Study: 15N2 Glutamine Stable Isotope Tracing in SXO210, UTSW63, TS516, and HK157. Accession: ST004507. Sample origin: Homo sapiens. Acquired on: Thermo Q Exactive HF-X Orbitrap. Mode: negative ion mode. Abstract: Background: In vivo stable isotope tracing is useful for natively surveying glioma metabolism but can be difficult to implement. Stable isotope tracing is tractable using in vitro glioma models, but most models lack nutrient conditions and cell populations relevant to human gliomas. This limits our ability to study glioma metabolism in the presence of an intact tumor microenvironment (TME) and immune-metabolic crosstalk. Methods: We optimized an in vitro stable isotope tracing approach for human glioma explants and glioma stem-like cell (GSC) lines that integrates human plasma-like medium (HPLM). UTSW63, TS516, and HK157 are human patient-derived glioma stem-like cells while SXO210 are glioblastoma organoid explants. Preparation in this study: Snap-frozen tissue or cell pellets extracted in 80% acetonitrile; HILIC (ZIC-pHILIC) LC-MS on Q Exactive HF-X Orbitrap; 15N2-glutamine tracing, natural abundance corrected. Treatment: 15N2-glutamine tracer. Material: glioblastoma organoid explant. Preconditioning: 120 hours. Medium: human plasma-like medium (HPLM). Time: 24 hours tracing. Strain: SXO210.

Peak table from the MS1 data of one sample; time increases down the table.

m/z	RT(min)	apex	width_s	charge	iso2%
197.958	12.31	5.3e4	15	-	-
145.098	12.33	6.1e5	25	-	-
196.903	12.33	5.2e5	48	-	-
99.926	12.33	2.9e5	36	-	-
348.866	12.33	8.5e4	13	-	-
214.859	12.33	8.1e4	17	-	-
275.880	12.33	8.1e4	45	-	-
159.893	12.33	8.0e4	35	-	-
418.902	12.33	7.3e4	58	-	-
99.007	12.34	6.9e5	7	-	-
225.208	12.34	2.0e5	8	-	-
352.858	12.34	9.8e4	44	-	-
204.913	12.34	6.1e4	46	-	-
192.915	12.34	5.3e4	10	-	-
155.005	12.36	2.5e5	39	-	-
290.894	12.36	1.1e5	50	-	-
99.009	12.36	9.9e4	22	-	-
96.978	12.36	9.0e4	28	-	-
193.911	12.36	7.7e4	22	-	-
112.004	12.36	5.8e4	35	-	-
194.922	12.38	5.8e4	24	-	-
112.041	12.38	5.7e4	23	-	-
227.101	12.40	2.1e5	25	-	-
144.975	12.40	1.6e5	266	-	-
237.871	12.40	5.3e4	16	-	-
165.002	12.42	2.1e5	9	-	-
137.996	12.42	1.9e5	54	-	-
119.060	12.42	1.0e5	12	-	-
140.986	12.42	9.2e4	14	-	-
352.997	12.42	6.5e4	17	-	-
366.986	12.42	6.3e4	8	-	-
87.047	12.42	5.2e4	8	-	-
165.016	12.44	8.5e5	9	-	-
94.993	12.44	3.8e5	13	-	-
74.025	12.44	3.2e5	67	-	-
116.935	12.44	8.1e4	23	-	-
124.004	12.44	7.5e4	17	-	-
196.065	12.44	6.6e4	88	-	-
139.976	12.44	6.1e4	29	-	-
370.936	12.44	5.6e4	13	-	-
209.009	12.46	3.0e5	9	-	-
77.040	12.46	2.3e5	36	-	-
116.072	12.46	7.1e4	16	-	-
96.971	12.46	5.6e4	25	-	-
165.015	12.48	8.2e5	17	-	-
262.955	12.48	1.6e5	126	-	-
124.040	12.48	1.0e5	21	-	-
121.039	12.48	7.6e4	41	-	-
326.188	12.48	7.3e4	41	-	-
259.921	12.48	6.4e4	39	-	-
121.031	12.50	4.0e5	8	-	-
165.031	12.50	2.8e5	29	-	-
165.007	12.50	2.1e5	21	-	-
121.026	12.50	1.9e5	20	-	-
225.208	12.50	1.6e5	5	-	-
194.912	12.50	1.4e5	16	-	-
338.989	12.50	7.5e4	17	-	-
272.879	12.50	7.4e4	12	-	-
328.985	12.50	5.4e4	13	-	-
456.858	12.50	5.3e4	10	-	-
163.004	12.52	6.7e4	78	-	-
94.993	12.54	3.9e5	10	-	-
76.970	12.54	2.4e5	36	-	-
121.027	12.56	2.8e5	15	-	-
197.958	12.56	8.5e4	30	-	-
187.098	12.56	7.3e4	99	-	-
149.945	12.56	5.9e4	22	-	-
166.063	12.58	1.1e5	56	-	-
100.004	12.58	9.0e4	7	-	-
572.844	12.58	7.7e4	16	-	-
147.030	12.58	7.4e4	10	-	-
538.861	12.58	6.7e4	15	-	-
141.014	12.58	6.0e4	9	-	-
103.040	12.59	7.4e4	13	-	-
102.056	12.59	6.7e4	29	-	-
99.009	12.59	6.3e4	10	-	-
330.922	12.59	6.2e4	9	-	-
112.937	12.61	2.9e5	9	-	-
299.002	12.61	7.3e4	9	-	-
235.954	12.61	6.6e4	36	-	-
335.902	12.61	5.6e4	7	-	-
232.925	12.63	5.1e5	31	-	-
222.028	12.63	9.6e4	9	-	-
155.947	12.63	8.1e4	10	-	-
99.009	12.63	6.5e4	16	-	-
194.902	12.63	5.6e4	9	-	-
114.936	12.65	2.6e5	17	-	-
171.066	12.65	8.5e4	90	-	-
286.912	12.65	7.2e4	28	-	-
146.046	12.65	6.5e4	35	-	-
215.067	12.65	5.9e4	65	-	-
131.083	12.67	3.5e5	20	-	-
165.028	12.67	1.7e5	33	-	-
194.958	12.67	9.1e4	23	-	-
225.062	12.67	6.5e4	29	-	-
94.993	12.69	4.1e5	12	-	-
255.108	12.69	2.6e5	21	-	-
165.008	12.69	1.8e5	8	-	-
428.838	12.69	5.3e4	14	-	-
328.059	12.69	5.3e4	8	-	-
